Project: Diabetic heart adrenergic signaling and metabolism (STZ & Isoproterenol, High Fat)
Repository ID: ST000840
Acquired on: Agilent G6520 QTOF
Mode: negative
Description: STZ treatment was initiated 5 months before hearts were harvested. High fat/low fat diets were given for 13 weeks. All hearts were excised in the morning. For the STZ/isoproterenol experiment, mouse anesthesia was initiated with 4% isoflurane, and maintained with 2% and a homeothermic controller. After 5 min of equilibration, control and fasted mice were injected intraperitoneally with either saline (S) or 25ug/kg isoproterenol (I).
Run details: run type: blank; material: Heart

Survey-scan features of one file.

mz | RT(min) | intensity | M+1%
176.044 | 11.47 | 9.2e2 | -
256.854 | 11.47 | 8.1e2 | -
180.928 | 11.48 | 1.0e3 | -
325.029 | 11.52 | 9.0e2 | -
487.275 | 11.52 | 5.3e2 | -
136.889 | 11.57 | 7.5e2 | -
164.978 | 11.60 | 5.9e2 | -
637.207 | 11.61 | 5.7e2 | -
194.907 | 11.63 | 7.8e2 | -
345.089 | 11.68 | 7.2e2 | -
433.293 | 11.68 | 5.7e2 | -
258.918 | 11.70 | 6.6e2 | -
200.890 | 11.70 | 6.2e2 | -
198.956 | 11.78 | 7.7e2 | -
470.256 | 11.78 | 5.8e2 | -
258.923 | 11.80 | 6.7e2 | -
108.902 | 11.80 | 6.6e2 | -
249.033 | 11.81 | 7.7e2 | -
693.973 | 11.81 | 5.9e2 | -
280.237 | 11.83 | 9.0e2 | -
447.273 | 11.85 | 6.1e2 | -
136.888 | 11.90 | 7.3e2 | -
444.133 | 11.91 | 5.5e2 | -
442.138 | 11.93 | 1.3e3 | -
256.237 | 11.93 | 1.0e3 | -
286.910 | 11.93 | 7.9e2 | -
938.996 | 11.93 | 6.8e2 | -
421.224 | 11.93 | 5.8e2 | -
656.574 | 11.93 | 5.6e2 | -
519.112 | 11.95 | 5.4e2 | -
233.926 | 11.96 | 6.8e2 | -
391.289 | 11.96 | 6.6e2 | -
637.209 | 11.98 | 7.0e2 | -
210.931 | 11.98 | 6.8e2 | -
200.889 | 11.98 | 5.7e2 | -
461.277 | 11.98 | 5.6e2 | -
636.211 | 12.00 | 6.9e2 | -
194.909 | 12.03 | 6.7e2 | -
327.028 | 12.03 | 6.1e2 | -
489.284 | 12.03 | 5.9e2 | -
345.090 | 12.05 | 8.2e2 | -
197.808 | 12.06 | 1.0e3 | -
274.049 | 12.08 | 8.6e2 | -
519.117 | 12.08 | 6.9e2 | -
195.811 | 12.13 | 7.7e2 | -
635.210 | 12.18 | 1.1e3 | -
421.231 | 12.18 | 6.3e2 | -
444.135 | 12.18 | 6.2e2 | -
967.006 | 12.18 | 5.6e2 | -
470.259 | 12.20 | 6.0e2 | -
284.269 | 12.20 | 5.6e2 | -
120.037 | 12.21 | 7.8e2 | -
112.053 | 12.21 | 6.8e2 | -
233.923 | 12.21 | 5.7e2 | -
199.804 | 12.21 | 5.3e2 | -
280.235 | 12.24 | 7.8e2 | -
174.059 | 12.24 | 6.7e2 | -
433.288 | 12.24 | 5.9e2 | -
519.110 | 12.24 | 5.7e2 | -
174.957 | 12.24 | 5.3e2 | -
194.912 | 12.26 | 8.9e2 | -
347.089 | 12.28 | 5.6e2 | -
274.053 | 12.29 | 9.5e2 | -
391.283 | 12.29 | 6.2e2 | -
442.135 | 12.31 | 1.3e3 | -
470.252 | 12.33 | 5.6e2 | -
284.268 | 12.38 | 1.0e3 | -
120.039 | 12.38 | 7.1e2 | -
405.157 | 12.39 | 9.3e2 | -
249.038 | 12.41 | 9.6e2 | -
258.922 | 12.43 | 9.9e2 | -
116.969 | 12.44 | 1.1e3 | -
274.053 | 12.44 | 1.1e3 | -
256.237 | 12.48 | 9.5e2 | -
288.909 | 12.48 | 6.4e2 | -
194.908 | 12.49 | 9.8e2 | -
196.904 | 12.51 | 6.4e2 | -
171.102 | 12.51 | 5.5e2 | -
136.889 | 12.56 | 6.7e2 | -
691.970 | 12.56 | 5.7e2 | -
407.275 | 12.58 | 5.7e2 | -
174.060 | 12.59 | 7.3e2 | -
711.939 | 12.59 | 7.2e2 | -
249.035 | 12.63 | 7.4e2 | -
174.955 | 12.63 | 6.8e2 | -
519.108 | 12.63 | 6.3e2 | -
288.911 | 12.64 | 8.0e2 | -
470.251 | 12.64 | 5.4e2 | -
233.923 | 12.66 | 8.4e2 | -
234.924 | 12.66 | 7.1e2 | -
693.972 | 12.68 | 5.5e2 | -
280.238 | 12.69 | 6.8e2 | -
515.282 | 12.69 | 5.8e2 | -
194.911 | 12.71 | 1.1e3 | -
248.973 | 12.71 | 9.9e2 | -
489.280 | 12.71 | 9.2e2 | -
442.133 | 12.73 | 9.9e2 | -
421.232 | 12.78 | 5.9e2 | -
170.834 | 12.78 | 5.4e2 | -
282.252 | 12.79 | 1.0e3 | -
325.026 | 12.86 | 1.1e3 | -
275.105 | 12.86 | 5.7e2 | -
194.910 | 12.88 | 1.3e3 | -
461.277 | 12.88 | 6.5e2 | -
274.055 | 12.89 | 9.7e2 | -
249.036 | 12.91 | 8.8e2 | -
120.039 | 12.91 | 7.9e2 | -
470.256 | 12.91 | 7.2e2 | -
194.907 | 12.92 | 1.2e3 | -
407.279 | 12.92 | 5.7e2 | -
210.933 | 12.94 | 1.2e3 | -
176.046 | 12.94 | 8.2e2 | -
519.109 | 12.94 | 6.4e2 | -
391.287 | 12.96 | 5.8e2 | -
280.237 | 12.99 | 7.9e2 | -
487.280 | 13.01 | 8.4e2 | -
249.040 | 13.01 | 5.9e2 | -
461.282 | 13.02 | 5.9e2 | -
160.840 | 13.02 | 5.7e2 | -
284.268 | 13.04 | 7.6e2 | -
292.890 | 13.04 | 5.7e2 | -
1010.007 | 13.04 | 5.6e2 | -
248.971 | 13.06 | 7.6e2 | -
711.947 | 13.07 | 5.6e2 | -
405.156 | 13.09 | 8.1e2 | -
416.268 | 13.09 | 5.9e2 | -
693.974 | 13.09 | 5.5e2 | -
173.958 | 13.11 | 7.0e2 | -
172.830 | 13.12 | 5.4e2 | -
1159.992 | 13.14 | 8.8e2 | -
256.234 | 13.14 | 8.2e2 | -
136.889 | 13.14 | 5.9e2 | -
325.029 | 13.16 | 1.3e3 | -
289.060 | 13.19 | 5.6e2 | -
263.007 | 13.19 | 5.4e2 | -
405.158 | 13.21 | 9.8e2 | -
461.277 | 13.21 | 8.5e2 | -
421.225 | 13.21 | 8.0e2 | -
501.273 | 13.22 | 5.4e2 | -
256.236 | 13.24 | 1.0e3 | -
249.036 | 13.24 | 7.9e2 | -
489.283 | 13.26 | 6.8e2 | -
407.282 | 13.27 | 7.0e2 | -
448.278 | 13.27 | 5.5e2 | -
171.101 | 13.31 | 5.7e2 | -
1122.013 | 13.32 | 5.9e2 | -
170.833 | 13.36 | 5.6e2 | -
188.938 | 13.37 | 7.3e2 | -
208.069 | 13.37 | 5.3e2 | -
160.842 | 13.39 | 9.0e2 | -
174.957 | 13.41 | 8.6e2 | -
195.811 | 13.42 | 1.1e3 | -
421.229 | 13.44 | 8.6e2 | -
198.956 | 13.46 | 8.6e2 | -
489.282 | 13.46 | 6.2e2 | -
461.272 | 13.47 | 7.5e2 | -
280.234 | 13.47 | 6.8e2 | -
249.036 | 13.49 | 7.1e2 | -
176.046 | 13.49 | 6.9e2 | -
711.940 | 13.49 | 6.7e2 | -
130.087 | 13.49 | 5.6e2 | -
449.291 | 13.51 | 5.7e2 | -
164.981 | 13.51 | 5.3e2 | -
174.954 | 13.55 | 8.4e2 | -
501.258 | 13.55 | 5.7e2 | -
137.037 | 13.57 | 6.1e2 | -
112.052 | 13.60 | 9.9e2 | -
199.803 | 13.60 | 7.8e2 | -
515.286 | 13.60 | 5.6e2 | -
991.960 | 13.62 | 5.5e2 | -
489.281 | 13.64 | 7.5e2 | -
325.028 | 13.65 | 1.1e3 | -
136.890 | 13.65 | 7.1e2 | -
991.946 | 13.65 | 6.7e2 | -
327.026 | 13.65 | 6.5e2 | -
198.954 | 13.69 | 8.8e2 | -
274.053 | 13.69 | 8.7e2 | -
501.268 | 13.70 | 5.4e2 | -
162.839 | 13.74 | 8.1e2 | -
282.251 | 13.74 | 7.1e2 | -
345.092 | 13.75 | 1.0e3 | -
214.914 | 13.75 | 7.9e2 | -
192.069 | 13.75 | 5.4e2 | -
487.283 | 13.77 | 1.1e3 | -
172.832 | 13.77 | 5.4e2 | -
292.895 | 13.79 | 6.0e2 | -
167.022 | 13.80 | 6.4e2 | -
1001.919 | 13.80 | 5.8e2 | -
617.348 | 13.80 | 5.4e2 | -
268.899 | 13.82 | 6.0e2 | -
164.980 | 13.84 | 5.9e2 | -
693.970 | 13.84 | 5.7e2 | -
280.236 | 13.85 | 9.1e2 | -
449.291 | 13.85 | 6.2e2 | -
443.134 | 13.87 | 8.5e2 | -
470.259 | 13.87 | 6.1e2 | -
364.890 | 13.90 | 5.3e2 | -
282.255 | 13.92 | 7.3e2 | -
160.839 | 13.94 | 6.0e2 | -
272.886 | 13.95 | 6.8e2 | -
274.055 | 13.97 | 6.9e2 | -
174.957 | 14.00 | 8.0e2 | -
263.007 | 14.02 | 6.9e2 | -
449.285 | 14.02 | 5.7e2 | -
581.368 | 14.02 | 5.7e2 | -
174.059 | 14.04 | 7.3e2 | -
448.280 | 14.04 | 5.7e2 | -
306.076 | 14.07 | 7.0e2 | -
195.808 | 14.09 | 6.5e2 | -
461.278 | 14.12 | 1.2e3 | 31
405.155 | 14.12 | 6.3e2 | -
116.964 | 14.14 | 9.6e2 | -
197.809 | 14.15 | 7.2e2 | -
249.034 | 14.15 | 5.4e2 | -
442.135 | 14.17 | 6.1e2 | -
172.831 | 14.17 | 5.6e2 | -
515.274 | 14.19 | 5.7e2 | -
390.252 | 14.19 | 5.6e2 | -
991.953 | 14.22 | 7.6e2 | -
635.354 | 14.23 | 5.9e2 | -
325.026 | 14.27 | 1.2e3 | -
475.294 | 14.27 | 5.4e2 | -
196.904 | 14.28 | 9.6e2 | -
198.955 | 14.30 | 1.2e3 | -
390.257 | 14.30 | 5.4e2 | -
257.925 | 14.32 | 6.3e2 | -
581.369 | 14.33 | 6.7e2 | -
274.054 | 14.35 | 7.6e2 | -
233.043 | 14.37 | 6.8e2 | -
435.285 | 14.37 | 6.4e2 | -
432.265 | 14.37 | 6.2e2 | -
635.360 | 14.37 | 5.4e2 | -
327.028 | 14.37 | 5.3e2 | -
268.901 | 14.38 | 7.3e2 | -
325.027 | 14.40 | 1.0e3 | -
263.006 | 14.40 | 6.3e2 | -
272.886 | 14.40 | 6.1e2 | -
1010.001 | 14.40 | 5.7e2 | -
248.971 | 14.43 | 6.5e2 | -
434.292 | 14.45 | 5.3e2 | -
421.226 | 14.47 | 8.6e2 | -
693.972 | 14.47 | 7.8e2 | -
489.278 | 14.48 | 9.9e2 | -
176.045 | 14.48 | 7.7e2 | -
463.275 | 14.50 | 5.5e2 | -
282.253 | 14.52 | 8.6e2 | -
503.279 | 14.52 | 6.6e2 | -
310.903 | 14.55 | 6.9e2 | -
501.265 | 14.55 | 6.8e2 | -
435.282 | 14.57 | 5.6e2 | -
256.236 | 14.58 | 8.6e2 | -
196.906 | 14.58 | 8.1e2 | -
116.967 | 14.58 | 7.8e2 | -
364.893 | 14.60 | 5.8e2 | -
336.898 | 14.62 | 7.4e2 | -
405.158 | 14.62 | 7.4e2 | -
390.255 | 14.62 | 5.9e2 | -
132.868 | 14.63 | 6.4e2 | -
275.107 | 14.65 | 6.6e2 | -
272.881 | 14.65 | 6.3e2 | -
327.025 | 14.65 | 5.5e2 | -
443.135 | 14.67 | 6.2e2 | -
461.274 | 14.70 | 9.7e2 | -
435.280 | 14.70 | 5.6e2 | -
195.902 | 14.72 | 6.1e2 | -
176.897 | 14.72 | 5.8e2 | -
345.087 | 14.73 | 6.3e2 | -
432.264 | 14.73 | 5.5e2 | -
274.054 | 14.75 | 6.4e2 | -
116.963 | 14.77 | 9.8e2 | -
489.282 | 14.77 | 7.4e2 | -
469.945 | 14.78 | 5.6e2 | -
197.807 | 14.80 | 8.8e2 | -
343.997 | 14.80 | 8.5e2 | -
233.045 | 14.80 | 8.5e2 | -
581.369 | 14.80 | 6.8e2 | -
463.284 | 14.80 | 6.7e2 | -
120.038 | 14.80 | 5.3e2 | -
155.947 | 14.83 | 6.0e2 | -
999.927 | 14.83 | 5.6e2 | -
325.025 | 14.85 | 8.9e2 | -
172.831 | 14.85 | 5.6e2 | -
442.134 | 14.85 | 5.5e2 | -
448.275 | 14.85 | 5.3e2 | -
235.923 | 14.85 | 5.3e2 | -
263.004 | 14.86 | 7.0e2 | -
156.947 | 14.86 | 6.0e2 | -
263.010 | 14.88 | 7.2e2 | -
170.833 | 14.88 | 7.0e2 | -
503.279 | 14.88 | 6.1e2 | -
195.811 | 14.88 | 5.8e2 | -
155.945 | 14.88 | 5.4e2 | -
136.885 | 14.88 | 5.3e2 | -
272.884 | 14.91 | 6.5e2 | -
162.839 | 14.93 | 7.5e2 | -
473.288 | 14.95 | 6.1e2 | -
268.901 | 14.96 | 8.2e2 | -
310.900 | 14.98 | 7.9e2 | -
327.021 | 15.00 | 6.0e2 | -
214.917 | 15.01 | 8.7e2 | -
364.892 | 15.01 | 7.3e2 | -
174.955 | 15.05 | 1.2e3 | -
176.046 | 15.05 | 9.0e2 | -
248.974 | 15.05 | 7.8e2 | -
416.269 | 15.05 | 7.0e2 | -
345.091 | 15.06 | 7.3e2 | -
204.911 | 15.06 | 6.6e2 | -
247.042 | 15.08 | 1.1e3 | -
155.946 | 15.08 | 6.3e2 | -
404.229 | 15.08 | 5.4e2 | -
173.958 | 15.10 | 8.5e2 | -
1010.009 | 15.13 | 6.9e2 | -
156.946 | 15.13 | 6.2e2 | -
209.934 | 15.15 | 7.4e2 | -
312.906 | 15.15 | 6.5e2 | -
162.839 | 15.15 | 6.4e2 | -
435.285 | 15.15 | 6.4e2 | -
188.939 | 15.16 | 1.1e3 | -
325.025 | 15.16 | 1.0e3 | -
233.045 | 15.16 | 7.3e2 | -
138.941 | 15.18 | 1.1e3 | -
211.079 | 15.18 | 5.5e2 | -
134.893 | 15.20 | 1.2e3 | -
487.281 | 15.20 | 1.2e3 | -
390.254 | 15.21 | 5.7e2 | -
116.961 | 15.23 | 1.0e3 | -
282.252 | 15.23 | 6.7e2 | -
364.886 | 15.23 | 5.5e2 | -
473.281 | 15.25 | 6.4e2 | -
1122.018 | 15.26 | 7.8e2 | -
503.276 | 15.26 | 6.3e2 | -
345.091 | 15.28 | 5.5e2 | -
282.255 | 15.28 | 5.4e2 | -
390.250 | 15.28 | 5.4e2 | -
257.922 | 15.31 | 6.4e2 | -
405.162 | 15.31 | 5.5e2 | -
475.296 | 15.36 | 5.3e2 | -
259.923 | 15.38 | 7.0e2 | -
116.964 | 15.40 | 9.7e2 | -
156.947 | 15.40 | 7.7e2 | -
195.811 | 15.40 | 7.1e2 | -
312.905 | 15.40 | 6.5e2 | -
462.270 | 15.40 | 5.5e2 | -
332.860 | 15.43 | 7.6e2 | -
325.028 | 15.46 | 9.4e2 | -
176.899 | 15.46 | 7.3e2 | -
248.975 | 15.48 | 9.6e2 | -
421.229 | 15.48 | 7.9e2 | -
195.808 | 15.48 | 5.6e2 | -
343.999 | 15.49 | 9.7e2 | -
282.250 | 15.49 | 7.1e2 | -
461.279 | 15.51 | 1.1e3 | -
939.000 | 15.51 | 8.9e2 | -
390.256 | 15.51 | 5.9e2 | -
487.286 | 15.53 | 1.1e3 | -
405.157 | 15.53 | 6.1e2 | -
459.306 | 15.54 | 6.1e2 | -
691.976 | 15.54 | 5.5e2 | -
263.007 | 15.56 | 8.4e2 | -
155.948 | 15.63 | 7.1e2 | -
274.885 | 15.63 | 6.7e2 | -
958.247 | 15.63 | 6.4e2 | -
120.039 | 15.63 | 6.3e2 | -
274.054 | 15.63 | 5.9e2 | -
268.902 | 15.64 | 9.7e2 | -
248.972 | 15.64 | 9.4e2 | -
282.253 | 15.64 | 6.8e2 | -
581.959 | 15.64 | 5.6e2 | -
310.903 | 15.66 | 1.1e3 | -
259.921 | 15.66 | 5.5e2 | -
141.016 | 15.68 | 6.6e2 | -
416.267 | 15.68 | 6.4e2 | -
366.886 | 15.68 | 5.8e2 | -
473.288 | 15.68 | 5.5e2 | -
581.375 | 15.69 | 7.5e2 | -
503.280 | 15.69 | 6.8e2 | -
156.948 | 15.71 | 8.2e2 | -
938.990 | 15.71 | 8.0e2 | -
257.926 | 15.71 | 7.2e2 | -
345.087 | 15.71 | 5.9e2 | -
447.276 | 15.73 | 1.1e3 | -
421.225 | 15.74 | 5.6e2 | -
214.913 | 15.76 | 1.2e3 | -
310.901 | 15.78 | 9.9e2 | -
174.957 | 15.78 | 8.7e2 | -
172.831 | 15.78 | 6.1e2 | -
475.302 | 15.78 | 5.9e2 | -
263.004 | 15.79 | 6.7e2 | -
120.038 | 15.79 | 6.2e2 | -
209.935 | 15.83 | 5.8e2 | -
435.282 | 15.84 | 8.1e2 | -
312.907 | 15.86 | 7.1e2 | -
280.238 | 15.86 | 6.8e2 | -
366.890 | 15.88 | 6.0e2 | -
459.310 | 15.88 | 5.5e2 | -
197.957 | 15.91 | 5.9e2 | -
176.045 | 15.93 | 7.4e2 | -
408.282 | 15.93 | 6.3e2 | -
155.946 | 15.93 | 6.1e2 | -
503.273 | 15.98 | 6.6e2 | -
